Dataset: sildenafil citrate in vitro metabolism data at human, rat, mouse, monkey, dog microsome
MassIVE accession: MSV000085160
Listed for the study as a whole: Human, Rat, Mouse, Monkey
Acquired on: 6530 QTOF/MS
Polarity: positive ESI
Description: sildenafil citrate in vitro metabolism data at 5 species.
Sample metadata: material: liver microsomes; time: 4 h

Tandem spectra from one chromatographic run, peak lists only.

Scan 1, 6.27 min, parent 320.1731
m/z, Int. %
103.9424, 20
118.9271, 26
120.9540, 63
177.0489, 26
183.9100, 25
184.9059, 42
202.9114, 100
211.8867, 19
220.9191, 19
249.7995, 23

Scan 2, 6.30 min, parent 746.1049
m/z, Int. %
136.0630, 32
150.0554, 42
151.0596, 12
204.0635, 8
276.0609, 12
302.0412, 100
303.0522, 17
320.0583, 35
321.0592, 9
400.0169, 15

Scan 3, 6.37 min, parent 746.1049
m/z, Int. %
109.0527, 15
136.0615, 49
150.0532, 27
178.0804, 22
301.0505, 15
302.0462, 100
303.0460, 15
320.0512, 28
437.0978, 16
566.7385, 15

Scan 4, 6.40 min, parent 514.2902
m/z, Int. %
100.0459, 90
100.1118, 91
108.0419, 70
120.0827, 52
125.0694, 100
127.9735, 48
136.0618, 40
295.9151, 87
379.1007, 38
405.8015, 81

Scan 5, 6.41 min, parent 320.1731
m/z, Int. %
103.9582, 25
106.9650, 29
120.9489, 41
124.9573, 20
128.9117, 15
140.9540, 29
158.0656, 16
184.9118, 25
196.9613, 16
202.9111, 100

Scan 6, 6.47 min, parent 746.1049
m/z, Int. %
108.0382, 15
124.0380, 11
136.0628, 64
150.0550, 32
204.0656, 24
222.0768, 11
301.0549, 12
302.0434, 100
320.0591, 15
462.8731, 12

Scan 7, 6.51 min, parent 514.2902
m/z, Int. %
119.0602, 30
120.0803, 41
126.0603, 21
129.1040, 71
136.0599, 44
155.0656, 100
161.0773, 90
186.0775, 34
293.7953, 35
322.8134, 41

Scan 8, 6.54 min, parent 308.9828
m/z, Int. %
118.9213, 19
119.0286, 37
132.9688, 16
140.9539, 46
142.9461, 29
144.9426, 16
147.0314, 16
164.8788, 21
180.9310, 14
202.9086, 100

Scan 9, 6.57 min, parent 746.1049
m/z, Int. %
136.0643, 15
150.0520, 36
151.0559, 18
277.0720, 11
302.0437, 100
320.0631, 16
400.0171, 16
511.9547, 11
594.0370, 13
611.7107, 31

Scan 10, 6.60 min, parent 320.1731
m/z, Int. %
120.9560, 20
140.9481, 24
145.9425, 19
175.0347, 36
175.0720, 21
184.9002, 42
202.9104, 100
213.8925, 19
220.9220, 20
226.8797, 28

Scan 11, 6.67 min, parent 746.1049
m/z, Int. %
108.0454, 11
150.0564, 49
152.0545, 11
204.0676, 11
241.0874, 11
302.0448, 100
320.0532, 22
360.8345, 10
400.0156, 16
506.7217, 14

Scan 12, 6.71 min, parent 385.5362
m/z, Int. %
108.0426, 34
136.0624, 100
138.0578, 25
164.8660, 23
167.0831, 34
182.9156, 27
213.8665, 31
213.9262, 24
222.8868, 33
273.8434, 42

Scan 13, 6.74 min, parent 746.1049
m/z, Int. %
136.0641, 65
150.0533, 17
204.0647, 21
222.0733, 17
302.0445, 100
303.0479, 15
318.0909, 17
320.0578, 71
400.0288, 30
410.0316, 15

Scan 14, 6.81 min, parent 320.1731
m/z, Int. %
102.9463, 26
113.0047, 28
120.9504, 32
136.0655, 22
146.9650, 25
176.9566, 20
182.9096, 44
184.8974, 24
202.9092, 100
203.8919, 22

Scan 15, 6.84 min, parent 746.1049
m/z, Int. %
136.0637, 25
150.0560, 28
165.0532, 6
204.0624, 19
218.0847, 6
302.0430, 100
303.0482, 11
320.0492, 33
400.0143, 9
540.1130, 8

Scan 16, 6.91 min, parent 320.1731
m/z, Int. %
104.9441, 29
118.0412, 27
157.9487, 23
178.9487, 22
182.9127, 35
184.9033, 41
188.9960, 40
202.9128, 100
220.8800, 22
246.8909, 23

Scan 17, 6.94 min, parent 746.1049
m/z, Int. %
108.0429, 30
136.0656, 30
150.0557, 41
150.1018, 13
256.1721, 20
302.0442, 100
302.8303, 12
303.0422, 12
320.0592, 66
331.0731, 14

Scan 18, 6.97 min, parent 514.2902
m/z, Int. %
143.1206, 45
150.0497, 100
210.0707, 50
275.1963, 34
280.8015, 71
310.9122, 55
360.7899, 32
374.9159, 33
442.8129, 42
459.7732, 30

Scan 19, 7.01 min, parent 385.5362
m/z, Int. %
104.0023, 21
108.0458, 68
122.0581, 33
136.0583, 72
137.0679, 30
158.9616, 100
178.0472, 28
206.9512, 33
242.8855, 29
258.8625, 52

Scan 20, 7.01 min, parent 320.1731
m/z, Int. %
122.9516, 38
125.0583, 24
159.8926, 25
165.9229, 34
171.0710, 32
177.0449, 22
184.9029, 92
186.9089, 22
202.9114, 100
220.9198, 47

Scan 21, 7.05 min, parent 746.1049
m/z, Int. %
117.0584, 21
136.0651, 49
150.0565, 37
258.0621, 13
302.0446, 100
303.0364, 18
312.0436, 10
320.0558, 48
398.0102, 11
497.0575, 13

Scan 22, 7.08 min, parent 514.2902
m/z, Int. %
109.0465, 28
117.0554, 40
167.0780, 100
187.1384, 17
238.1406, 21
303.8662, 20
318.8352, 21
348.3438, 41
374.8710, 17
397.8503, 18

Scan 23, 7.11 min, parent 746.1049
m/z, Int. %
136.0640, 34
150.0589, 31
301.0678, 14
302.0431, 100
303.0473, 15
312.0585, 17
320.0561, 31
400.0290, 17
402.0369, 19
463.2236, 13

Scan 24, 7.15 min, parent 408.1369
m/z, Int. %
136.0555, 98
192.0730, 54
198.9404, 51
204.8929, 50
246.0880, 58
246.3120, 44
264.8029, 72
281.1075, 100
282.0978, 40
297.1038, 42

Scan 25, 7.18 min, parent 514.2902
m/z, Int. %
100.0480, 45
129.0705, 68
129.0942, 48
144.0858, 50
202.0687, 49
276.8195, 100
296.7984, 46
333.0834, 48
334.8163, 46
404.8046, 91

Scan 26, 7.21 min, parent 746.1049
m/z, Int. %
136.0603, 41
150.0547, 59
233.9637, 14
284.0266, 16
302.0479, 100
320.0588, 35
400.0119, 16
410.0373, 15
514.0333, 17
552.7527, 13

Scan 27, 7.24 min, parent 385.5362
m/z, Int. %
121.0280, 55
135.0849, 41
136.0661, 80
150.0541, 71
171.1168, 63
208.9112, 56
258.8648, 63
262.8816, 100
286.8511, 88
290.1188, 37

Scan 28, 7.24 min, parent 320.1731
m/z, Int. %
102.9471, 23
132.9151, 22
133.0664, 19
136.0581, 19
151.9014, 19
168.9014, 15
184.8979, 21
186.9095, 27
188.9115, 39
202.9111, 100

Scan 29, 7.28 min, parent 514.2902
m/z, Int. %
100.0526, 44
143.1109, 71
210.1313, 60
212.1514, 100
215.0854, 32
260.1344, 57
298.8377, 39
300.8867, 37
335.8256, 26
484.7563, 29

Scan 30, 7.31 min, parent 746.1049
m/z, Int. %
108.0438, 33
136.0602, 18
150.0564, 51
204.0692, 16
302.0430, 100
303.0417, 21
320.0591, 23
367.1462, 15
400.0272, 17
456.7975, 13

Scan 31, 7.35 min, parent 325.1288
m/z, Int. %
140.9493, 18
143.9129, 32
184.8953, 44
202.9102, 100
204.8885, 18
206.9702, 15
220.9213, 83
244.8680, 26
248.9561, 14
268.8611, 14

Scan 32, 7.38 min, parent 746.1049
m/z, Int. %
108.0428, 18
136.0571, 23
150.0526, 22
276.0653, 22
302.0444, 100
302.1104, 17
312.0515, 16
320.0580, 39
321.0618, 14
400.0049, 13

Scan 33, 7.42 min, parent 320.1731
m/z, Int. %
116.9683, 23
118.9226, 26
144.9399, 40
148.9054, 28
160.9193, 25
161.9740, 32
184.9011, 62
202.9097, 100
217.0525, 25
225.8713, 24

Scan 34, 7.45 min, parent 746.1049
m/z, Int. %
136.0670, 44
150.0557, 29
232.0874, 14
284.0283, 12
302.0457, 100
303.0505, 26
304.0371, 17
320.0590, 35
410.0299, 11
479.0520, 10

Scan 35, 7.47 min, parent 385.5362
m/z, Int. %
108.0443, 35
127.0752, 25
136.0639, 100
145.1062, 17
220.9159, 24
226.8893, 11
236.0016, 10
256.8446, 16
268.8927, 16
312.0459, 24

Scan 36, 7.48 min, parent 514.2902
m/z, Int. %
100.0517, 23
117.0590, 21
136.0551, 100
267.1968, 40
268.8632, 58
301.8578, 20
341.7911, 59
356.8049, 56
385.8147, 25
422.8220, 16

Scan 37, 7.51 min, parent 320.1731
m/z, Int. %
120.9538, 20
125.0602, 32
145.0959, 26
146.0686, 29
155.9559, 44
182.9158, 61
184.9090, 43
198.9467, 22
202.9116, 100
214.8543, 20

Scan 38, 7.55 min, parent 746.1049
m/z, Int. %
108.0497, 11
136.0607, 24
150.0571, 39
151.0554, 10
178.0811, 15
179.0973, 9
204.0717, 9
276.0693, 9
302.0461, 100
303.0483, 12

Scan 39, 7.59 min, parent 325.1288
m/z, Int. %
100.9637, 13
120.9554, 11
140.9108, 13
164.9739, 9
184.9060, 11
191.8501, 9
202.9111, 100
215.8992, 8
220.9171, 38
262.8846, 12

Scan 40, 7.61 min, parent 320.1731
m/z, Int. %
122.9438, 100
128.9377, 32
141.0524, 42
172.9431, 35
186.0810, 40
188.9027, 53
199.9387, 33
200.9203, 41
202.9108, 75
220.9224, 77

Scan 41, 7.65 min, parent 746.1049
m/z, Int. %
108.0447, 13
136.0632, 36
150.0547, 29
180.1137, 11
302.0445, 100
303.0469, 14
320.0447, 28
321.0534, 11
400.0194, 15
729.0641, 15

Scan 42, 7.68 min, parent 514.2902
m/z, Int. %
119.0514, 40
130.1025, 87
131.1057, 100
150.0563, 50
173.0753, 45
219.1552, 27
222.9497, 27
322.8910, 38
363.8550, 66
372.8459, 62

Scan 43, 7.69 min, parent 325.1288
m/z, Int. %
110.8788, 16
114.9593, 14
115.0522, 10
140.9502, 11
171.9056, 10
178.8965, 10
184.8965, 19
202.9095, 100
220.9128, 34
262.8738, 10

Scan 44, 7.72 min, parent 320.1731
m/z, Int. %
122.9562, 18
132.9139, 18
132.9612, 37
140.9579, 92
186.0183, 20
202.9098, 100
220.9162, 55
222.8507, 16
227.9073, 25
244.8688, 17

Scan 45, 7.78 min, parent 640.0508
m/z, Int. %
112.0890, 11
129.0957, 6
136.0614, 100
137.0684, 5
411.0358, 5

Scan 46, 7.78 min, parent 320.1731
m/z, Int. %
100.0452, 31
108.9643, 21
121.9499, 23
138.9628, 18
142.8913, 20
200.9288, 15
202.8636, 16
202.9094, 100
204.0652, 14
206.9404, 19

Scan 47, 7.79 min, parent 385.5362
m/z, Int. %
108.0430, 27
136.0582, 100
137.0586, 57
140.9490, 45
150.0551, 24
161.9104, 86
174.9612, 34
258.8644, 30
268.8918, 32
280.8928, 42

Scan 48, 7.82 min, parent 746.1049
m/z, Int. %
108.0454, 8
121.0490, 7
136.0647, 18
276.0559, 7
285.1073, 13
302.0458, 100
312.0408, 9
320.0515, 23
321.0433, 9
496.0470, 10

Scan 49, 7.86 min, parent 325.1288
m/z, Int. %
104.9387, 9
119.0319, 17
137.0860, 13
156.0170, 13
184.9019, 12
194.8768, 9
202.9089, 100
220.9196, 30
262.8914, 7
264.8434, 11

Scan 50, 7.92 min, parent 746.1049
m/z, Int. %
108.0435, 10
150.0552, 21
181.1056, 10
302.0430, 100
303.0454, 28
320.0603, 18
330.0459, 11
401.0188, 9
509.7702, 9
705.3624, 9

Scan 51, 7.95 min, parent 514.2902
m/z, Int. %
120.0806, 47
137.0529, 41
137.9925, 57
186.0472, 43
212.1177, 69
256.8717, 100
277.9661, 37
285.8804, 77
306.8789, 57
367.8163, 54

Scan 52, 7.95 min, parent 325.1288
m/z, Int. %
120.9483, 22
128.8708, 20
160.9858, 22
174.8709, 21
184.8954, 48
202.9105, 100
204.9356, 21
216.9396, 17
220.9189, 86
225.8947, 20

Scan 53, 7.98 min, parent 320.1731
m/z, Int. %
119.0490, 23
140.9542, 12
150.9794, 24
182.9126, 19
184.8987, 21
196.9610, 15
202.8570, 24
202.9100, 100
224.8696, 18
243.0579, 13

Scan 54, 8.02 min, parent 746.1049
m/z, Int. %
108.0481, 12
136.0629, 40
151.0558, 24
204.0634, 22
276.0656, 12
302.0474, 100
303.0542, 14
312.0427, 17
320.0557, 55
400.0267, 15

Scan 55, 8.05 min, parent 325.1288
m/z, Int. %
142.9089, 22
142.9984, 15
149.9036, 34
176.8841, 41
184.8926, 21
202.9094, 100
218.8698, 31
220.9212, 79
244.8704, 20
286.7881, 22

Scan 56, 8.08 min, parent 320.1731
m/z, Int. %
112.9677, 66
114.9806, 53
123.0955, 78
140.9572, 100
182.9010, 49
185.9150, 60
202.9092, 84
213.8979, 64
216.9284, 87
220.9317, 63

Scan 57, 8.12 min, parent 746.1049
m/z, Int. %
107.0340, 15
136.0601, 51
150.0565, 63
165.0656, 23
276.0666, 19
277.0476, 25
302.0503, 100
320.0552, 30
410.0215, 21
594.0309, 17

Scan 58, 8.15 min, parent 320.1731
m/z, Int. %
101.0484, 25
133.0253, 26
133.0536, 15
140.9543, 17
144.9183, 20
159.0272, 21
184.9000, 24
202.9084, 100
206.8707, 34
220.9186, 19

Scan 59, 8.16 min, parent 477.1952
m/z, Int. %
108.0421, 32
194.8774, 43
216.9023, 27
280.8838, 39
281.1085, 100
282.1056, 28
309.1364, 86
310.1407, 40
375.1096, 38
376.1098, 38

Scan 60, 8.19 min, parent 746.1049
m/z, Int. %
106.0305, 16
136.0629, 43
150.0564, 100
258.0530, 19
302.0435, 86
303.0415, 26
320.0543, 53
400.0126, 18
410.0258, 20
635.9125, 15

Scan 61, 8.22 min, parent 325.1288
m/z, Int. %
122.9430, 29
136.0674, 32
140.9561, 17
142.9300, 15
168.9092, 12
180.8698, 11
186.9099, 23
202.9103, 100
220.9199, 50
224.9160, 16

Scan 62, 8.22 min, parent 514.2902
m/z, Int. %
100.0459, 100
165.0674, 13
175.1106, 10
264.1409, 11
354.8274, 22
383.1764, 14
400.8062, 14
409.8796, 9
422.8087, 17
424.8022, 18

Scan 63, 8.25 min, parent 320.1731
m/z, Int. %
100.0468, 21
110.9707, 11
122.9474, 14
130.9412, 39
144.9438, 12
182.9129, 11
184.9025, 33
202.9090, 100
214.8605, 12
274.8373, 11

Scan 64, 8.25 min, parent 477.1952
m/z, Int. %
216.1167, 26
223.9132, 70
280.0923, 30
281.1023, 88
282.1171, 37
297.0942, 100
300.8665, 28
304.8768, 40
310.1491, 38
316.0529, 31

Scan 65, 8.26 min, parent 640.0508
m/z, Int. %
136.0634, 100
137.0663, 7
226.1287, 5
243.0102, 14
379.2398, 11
428.7833, 4
441.2483, 5
458.8070, 7
517.2845, 4
566.7325, 5

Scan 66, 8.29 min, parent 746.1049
m/z, Int. %
136.0644, 100
150.0569, 43
204.0630, 15
226.0705, 13
302.0462, 63
303.0429, 21
320.0006, 15
320.0479, 40
428.0303, 20
736.3630, 18

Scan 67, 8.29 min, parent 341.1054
m/z, Int. %
127.9883, 5
200.9147, 6
201.9133, 8
202.9112, 100
219.9370, 8
220.9171, 20
250.9832, 6
264.0879, 14
273.8432, 7
280.8773, 13

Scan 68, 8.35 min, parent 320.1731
m/z, Int. %
125.0589, 18
161.8940, 17
163.8968, 17
171.9166, 19
182.9112, 27
184.9017, 16
202.9105, 100
202.9949, 17
220.9144, 30
224.8701, 20

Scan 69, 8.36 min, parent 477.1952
m/z, Int. %
136.0646, 52
265.0614, 43
269.9233, 74
281.1084, 100
309.1333, 64
310.1464, 47
311.1346, 46
322.8667, 49
334.8760, 44
399.7849, 55

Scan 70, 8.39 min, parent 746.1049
m/z, Int. %
136.0616, 46
150.0565, 61
204.0795, 27
256.9559, 25
276.0659, 25
302.0442, 100
303.0525, 31
320.0542, 38
322.0563, 19
594.0187, 21

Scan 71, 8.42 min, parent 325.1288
m/z, Int. %
127.8764, 9
136.9317, 11
140.9472, 11
148.9631, 11
184.9000, 19
200.9178, 20
202.9091, 100
214.8549, 13
220.9199, 30
244.8742, 11

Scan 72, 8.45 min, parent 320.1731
m/z, Int. %
100.0465, 69
107.0082, 31
120.9548, 63
132.0470, 53
136.0653, 35
140.9633, 37
146.0374, 32
160.9258, 44
184.8932, 98
202.9112, 100

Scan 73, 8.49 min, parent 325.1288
m/z, Int. %
107.0321, 24
115.0532, 11
118.9214, 13
120.9533, 11
134.8884, 11
140.9112, 11
184.8938, 22
202.9087, 100
204.9233, 11
220.9159, 39

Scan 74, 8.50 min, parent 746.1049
m/z, Int. %
121.0091, 10
122.0647, 11
136.0632, 81
150.0541, 50
222.0766, 17
302.0466, 100
303.0477, 13
320.0590, 19
321.0525, 36
594.0306, 15

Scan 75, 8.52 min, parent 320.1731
m/z, Int. %
113.8695, 18
115.0517, 17
134.9597, 22
136.0649, 27
180.9625, 17
183.9088, 17
192.8962, 27
198.9288, 17
200.9227, 28
202.9082, 100

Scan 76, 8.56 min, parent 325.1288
m/z, Int. %
122.9827, 7
140.9533, 13
153.0919, 11
157.1008, 9
160.9519, 8
196.9655, 10
202.9088, 100
220.9225, 31
240.8768, 10
262.8925, 8

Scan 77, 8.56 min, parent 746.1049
m/z, Int. %
108.0462, 36
136.0630, 82
148.0714, 19
150.0511, 44
160.0648, 13
222.0718, 31
276.0655, 25
302.0431, 100
479.9814, 14
594.8300, 14

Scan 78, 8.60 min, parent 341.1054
m/z, Int. %
110.0090, 18
121.0372, 19
142.9575, 25
179.9440, 14
184.8990, 23
188.9246, 14
202.9104, 100
220.9173, 44
222.9235, 19
224.8719, 15

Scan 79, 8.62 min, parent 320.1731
m/z, Int. %
100.0436, 19
118.0794, 17
140.9542, 27
148.8997, 33
168.9188, 29
170.0552, 23
177.0609, 21
202.9098, 100
203.0300, 30
220.9167, 31

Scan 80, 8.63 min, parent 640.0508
m/z, Int. %
136.0623, 100
137.0654, 11
363.1436, 11
443.7130, 6
452.7779, 5

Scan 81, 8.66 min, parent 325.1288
m/z, Int. %
113.9594, 5
136.9672, 6
148.9164, 7
160.9185, 9
168.9003, 10
172.8588, 7
175.8912, 7
181.9343, 6
202.9094, 100
220.9172, 17

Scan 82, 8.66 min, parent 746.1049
m/z, Int. %
108.0456, 87
136.0636, 63
258.0605, 34
302.0471, 100
313.0567, 27
320.0488, 48
410.0228, 30
428.0467, 24
553.2292, 26
594.0115, 33

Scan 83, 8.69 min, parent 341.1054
m/z, Int. %
108.0468, 14
165.0715, 20
169.8756, 24
176.9906, 25
190.9214, 23
202.9083, 100
213.0063, 21
220.9177, 61
231.8641, 17
280.8788, 17

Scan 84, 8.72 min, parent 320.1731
m/z, Int. %
100.0471, 79
119.0339, 68
121.0653, 90
125.0583, 48
184.9005, 52
199.9283, 52
202.9092, 100
214.0712, 57
217.0428, 61
229.0506, 65

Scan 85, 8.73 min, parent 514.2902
m/z, Int. %
133.0851, 74
136.0594, 100
203.0819, 35
214.0737, 94
214.9038, 35
263.8625, 29
337.8445, 27
346.8300, 45
408.8467, 35
421.8242, 44

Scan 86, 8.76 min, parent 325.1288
m/z, Int. %
110.8780, 8
115.0572, 17
139.9104, 12
140.9162, 6
180.8935, 8
192.8921, 12
200.9294, 7
202.9093, 100
204.9130, 9
220.9226, 18

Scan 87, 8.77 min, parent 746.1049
m/z, Int. %
136.0620, 27
137.0639, 18
138.0693, 13
150.0571, 17
302.0423, 100
303.0406, 23
320.0566, 29
321.0654, 15
324.0623, 14
330.0593, 16

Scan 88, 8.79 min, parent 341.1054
m/z, Int. %
103.0558, 16
120.9528, 14
158.9090, 14
172.9850, 17
186.9519, 24
202.9109, 100
204.9243, 14
220.9204, 57
241.1208, 31
262.8969, 16

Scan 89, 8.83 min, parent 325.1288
m/z, Int. %
133.1050, 19
144.9354, 28
184.8913, 41
202.9111, 100
204.9173, 31
206.8894, 23
206.9346, 22
220.9155, 56
221.9285, 19
296.8484, 20

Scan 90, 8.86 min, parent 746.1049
m/z, Int. %
102.0510, 28
108.0422, 23
133.0421, 24
136.0646, 35
150.0509, 29
276.0703, 29
302.0425, 100
514.0627, 30
550.6945, 27
577.1003, 26

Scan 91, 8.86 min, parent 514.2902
m/z, Int. %
100.0504, 100
112.0429, 29
117.0581, 49
123.0506, 29
134.0403, 39
207.0045, 48
302.0288, 25
318.0262, 34
349.7190, 58
460.7382, 33

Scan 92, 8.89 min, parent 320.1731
m/z, Int. %
109.9774, 32
136.9271, 27
140.9447, 37
140.9704, 41
143.0667, 38
151.0634, 26
159.9005, 42
180.9160, 32
202.9089, 100
220.9185, 43

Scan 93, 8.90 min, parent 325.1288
m/z, Int. %
100.9875, 15
108.0831, 23
134.9133, 13
139.9135, 13
176.0143, 18
180.0115, 15
202.9100, 100
218.0858, 17
220.9169, 38
262.8824, 11

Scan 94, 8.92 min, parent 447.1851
m/z, Int. %
177.0729, 11
182.0694, 21
188.9090, 10
240.0604, 14
241.0638, 11
269.1044, 100
270.1114, 22
271.1016, 11
297.1334, 21
298.1330, 11

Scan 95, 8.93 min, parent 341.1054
m/z, Int. %
112.1034, 14
129.0633, 11
160.9064, 13
164.9457, 11
178.9561, 9
196.1128, 14
196.9707, 10
202.9090, 100
220.9147, 22
222.9032, 12

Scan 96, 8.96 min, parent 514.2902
m/z, Int. %
100.0476, 45
183.1485, 35
220.0905, 30
242.1226, 43
328.9282, 40
329.0939, 24
341.8170, 100
349.7498, 36
422.8255, 29
423.8028, 49

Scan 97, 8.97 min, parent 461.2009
m/z, Int. %
100.0942, 39
136.0599, 100
228.8863, 31
258.8767, 56
269.1086, 34
270.0859, 30
282.8939, 58
319.9387, 27
340.8516, 30
356.8353, 59

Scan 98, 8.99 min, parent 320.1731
m/z, Int. %
120.9545, 76
125.0685, 64
129.9115, 51
141.9378, 100
151.0396, 53
158.9604, 76
182.9142, 85
202.9079, 94
205.0505, 60
220.9227, 50

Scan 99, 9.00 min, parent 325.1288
m/z, Int. %
146.8846, 11
154.8711, 15
164.8656, 11
170.8576, 12
180.9347, 11
202.9105, 100
216.0446, 13
220.9216, 45
221.8856, 16
222.9214, 12

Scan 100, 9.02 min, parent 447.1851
m/z, Int. %
145.0436, 12
160.9796, 8
206.0786, 11
214.0882, 17
238.9626, 13
241.1111, 15
269.0366, 11
269.1028, 100
285.1020, 11
294.1183, 9

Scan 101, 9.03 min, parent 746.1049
m/z, Int. %
108.0462, 10
136.0705, 11
150.0597, 10
204.0730, 15
274.9689, 13
302.0484, 100
320.0570, 18
400.0251, 17
437.1488, 10
631.1181, 7

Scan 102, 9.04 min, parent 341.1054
m/z, Int. %
131.0458, 10
158.9402, 22
159.1217, 25
178.9470, 13
182.9103, 20
184.9029, 20
202.9087, 100
220.8659, 12
220.9156, 28
246.8682, 20

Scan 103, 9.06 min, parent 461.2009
m/z, Int. %
100.0996, 100
141.0192, 46
155.1156, 32
177.0578, 29
181.0193, 39
238.8991, 33
268.0990, 32
269.1089, 80
280.8883, 55
289.3464, 47

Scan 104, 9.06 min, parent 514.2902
m/z, Int. %
110.0750, 100
117.0516, 42
129.1027, 83
204.9135, 32
226.9406, 56
284.0760, 34
368.1838, 31
398.7858, 33
418.8881, 40
424.8420, 53

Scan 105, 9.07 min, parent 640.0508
m/z, Int. %
110.0746, 13
118.0821, 10
136.0618, 100
137.0650, 11
170.1321, 11
175.0837, 7
330.0649, 6
464.7741, 4
501.4138, 5
520.7230, 8

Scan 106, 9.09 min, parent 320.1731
m/z, Int. %
100.0455, 37
127.8741, 39
144.9160, 57
146.9177, 48
186.9065, 68
188.9043, 28
202.9109, 100
233.0133, 34
235.8815, 32
244.8522, 25

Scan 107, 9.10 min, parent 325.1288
m/z, Int. %
121.9525, 9
140.9532, 14
150.9650, 9
172.9350, 8
184.8992, 33
194.0818, 8
196.9668, 12
202.9113, 100
220.9176, 33
248.8999, 8

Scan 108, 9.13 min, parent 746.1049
m/z, Int. %
108.0463, 31
136.0611, 23
222.0796, 19
276.0681, 11
302.0421, 100
303.0436, 19
320.0630, 27
400.0252, 19
570.8047, 15
594.0135, 14

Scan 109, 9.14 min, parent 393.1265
m/z, Int. %
136.0603, 100
202.9042, 59
227.1018, 23
244.0852, 25
255.1079, 44
256.0973, 73
284.1271, 52
336.0598, 30
365.0887, 72
366.0872, 27

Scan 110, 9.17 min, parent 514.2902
m/z, Int. %
100.0447, 23
126.0525, 27
211.7891, 100
219.0805, 25
253.9294, 30
307.0682, 18
336.8462, 20
385.8014, 41
422.7766, 18
457.1792, 18

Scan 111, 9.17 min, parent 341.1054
m/z, Int. %
119.0313, 8
122.9437, 20
138.9140, 16
140.9051, 21
196.9120, 8
200.9216, 14
202.9087, 100
206.8891, 13
220.9189, 10
249.9945, 15

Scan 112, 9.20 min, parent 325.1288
m/z, Int. %
108.0410, 14
129.0647, 13
160.9645, 14
166.0425, 25
184.8947, 24
192.9073, 12
202.9080, 100
204.8970, 12
220.9218, 38
222.8893, 14

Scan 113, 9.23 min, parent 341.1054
m/z, Int. %
108.0463, 23
110.0206, 8
112.0906, 10
150.9544, 8
184.8989, 11
190.9898, 14
202.9081, 100
212.8535, 14
220.9154, 34
303.8413, 10

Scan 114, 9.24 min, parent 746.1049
m/z, Int. %
136.0555, 26
150.0585, 93
222.0714, 23
277.0609, 35
301.0738, 30
302.0455, 100
320.0576, 23
322.0649, 23
491.7263, 35
587.1592, 22

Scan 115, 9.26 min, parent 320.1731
m/z, Int. %
100.0457, 58
125.0660, 28
140.9126, 24
142.9358, 22
149.0586, 24
150.8850, 26
183.9080, 22
196.9670, 33
202.9166, 100
229.0548, 18

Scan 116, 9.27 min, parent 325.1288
m/z, Int. %
100.0501, 23
109.9680, 18
147.9022, 10
171.8637, 12
184.9010, 27
186.9096, 16
196.9637, 14
200.9253, 15
202.9084, 100
220.9188, 16

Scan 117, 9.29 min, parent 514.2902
m/z, Int. %
100.0451, 71
156.8862, 79
185.0896, 67
205.1266, 26
216.8767, 49
307.9052, 22
318.8239, 24
340.8710, 48
370.7900, 100
417.8246, 53

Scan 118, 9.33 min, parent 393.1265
m/z, Int. %
108.0543, 43
136.0610, 100
168.9527, 48
214.9240, 42
241.1005, 33
244.9271, 58
256.1016, 35
258.1059, 46
336.0511, 49
365.0887, 89
